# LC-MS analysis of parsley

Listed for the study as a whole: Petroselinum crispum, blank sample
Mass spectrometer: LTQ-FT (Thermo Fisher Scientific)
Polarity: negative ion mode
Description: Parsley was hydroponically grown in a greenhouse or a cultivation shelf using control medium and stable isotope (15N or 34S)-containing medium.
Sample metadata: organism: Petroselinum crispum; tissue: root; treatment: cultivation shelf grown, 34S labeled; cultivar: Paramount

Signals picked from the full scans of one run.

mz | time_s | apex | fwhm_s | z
471.187 | 2494 | 3.6e4 | 18 | 1
403.161 | 2494 | 2.1e4 | 10 | -
819.271 | 2494 | 1.7e4 | 29 | 1
753.261 | 2494 | 1.5e4 | 16 | 1
959.320 | 2494 | 1.4e4 | 14 | 1
645.093 | 2497 | 3.6e4 | 21 | 1
775.267 | 2497 | 1.7e4 | 14 | 1
549.125 | 2499 | 5.3e4 | 29 | 1
705.203 | 2500 | 5.6e4 | 14 | 1
691.151 | 2500 | 2.6e4 | 23 | 1
805.256 | 2500 | 1.4e4 | 12 | 1
423.130 | 2503 | 4.5e4 | 17 | 1
607.167 | 2503 | 3.6e4 | 13 | 1
403.161 | 2503 | 2.2e4 | 11 | 1
819.292 | 2503 | 1.6e4 | 15 | 1
871.288 | 2503 | 1.2e4 | 15 | 1
749.230 | 2505 | 7.4e4 | 13 | 1
503.177 | 2505 | 3.2e4 | 17 | 1
486.126 | 2505 | 1.3e4 | 13 | -
699.251 | 2505 | 1.3e4 | 17 | 1
833.251 | 2505 | 1.3e4 | 27 | 1
1099.332 | 2507 | 5.8e4 | 29 | 1
585.182 | 2507 | 5.3e4 | 21 | 1
585.146 | 2507 | 4.1e4 | 17 | 1
505.193 | 2507 | 3.7e4 | 15 | 1
841.314 | 2507 | 2.1e4 | 13 | 1
737.230 | 2509 | 1.8e4 | 21 | 1
542.188 | 2511 | 1.8e4 | 15 | 1
595.188 | 2511 | 1.5e4 | 19 | -
417.177 | 2514 | 7.4e4 | 17 | 1
589.177 | 2514 | 6.2e4 | 21 | 1
373.187 | 2514 | 3.2e4 | 17 | 1
923.283 | 2514 | 3.1e4 | 13 | 1
835.361 | 2514 | 2.6e4 | 15 | 1
1107.321 | 2514 | 1.6e4 | 17 | 1
613.213 | 2516 | 2.5e4 | 17 | 1
797.251 | 2516 | 2.0e4 | 15 | 1
861.284 | 2516 | 1.6e4 | 15 | 1
847.232 | 2516 | 1.5e4 | 13 | 1
1015.368 | 2516 | 1.3e4 | 13 | 1
